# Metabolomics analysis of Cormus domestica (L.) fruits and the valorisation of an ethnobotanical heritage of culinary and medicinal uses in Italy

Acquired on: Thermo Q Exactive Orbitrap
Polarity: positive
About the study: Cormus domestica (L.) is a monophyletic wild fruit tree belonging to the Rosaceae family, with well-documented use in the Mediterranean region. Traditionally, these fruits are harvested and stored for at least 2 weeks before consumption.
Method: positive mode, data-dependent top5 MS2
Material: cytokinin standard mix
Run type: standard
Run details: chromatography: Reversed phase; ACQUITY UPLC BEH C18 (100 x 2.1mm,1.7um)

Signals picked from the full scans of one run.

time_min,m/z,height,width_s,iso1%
2.42,158.117,1.2e5,18,-
2.42,157.097,1.2e5,34,-
2.42,152.997,1.2e5,7,-
2.42,174.988,1.1e5,7,-
2.42,133.959,9.6e4,8,-
2.44,124.097,3.7e5,190,-
2.44,98.032,1.1e5,10,-
2.44,100.047,1.1e5,7,-
2.45,153.992,1.3e5,16,-
2.46,149.060,1.3e5,78,-
2.46,185.118,1.3e5,7,-
2.46,143.081,1.2e5,8,-
2.46,90.055,1.1e5,9,-
2.49,109.959,1.1e5,8,-
2.50,191.055,1.2e5,10,-
2.52,167.070,1.4e5,35,-
2.52,235.205,1.3e5,10,-
2.52,177.076,1.1e5,11,-
2.52,126.987,1.0e5,11,-
2.53,231.084,1.5e5,20,-
2.53,282.996,1.2e5,9,-
2.53,119.034,1.2e5,10,-
2.53,88.952,1.1e5,9,-
2.57,288.990,1.1e5,11,-
2.57,261.977,9.6e4,7,-
2.59,224.128,1.9e5,144,-
2.59,140.070,1.3e5,7,-
2.59,437.345,1.0e5,18,-
2.60,143.034,1.2e6,14,-
2.60,284.295,1.3e5,11,-
2.61,154.050,1.5e5,55,-
2.61,165.024,1.4e5,45,-
2.61,112.076,1.2e5,5,-
2.61,165.981,1.2e5,22,-
2.61,154.086,1.1e5,20,-
2.63,130.924,1.4e5,20,-
2.63,183.062,1.2e5,6,-
2.63,174.076,1.1e5,14,-
2.64,124.076,9.8e4,10,-
2.65,162.950,1.3e5,21,-
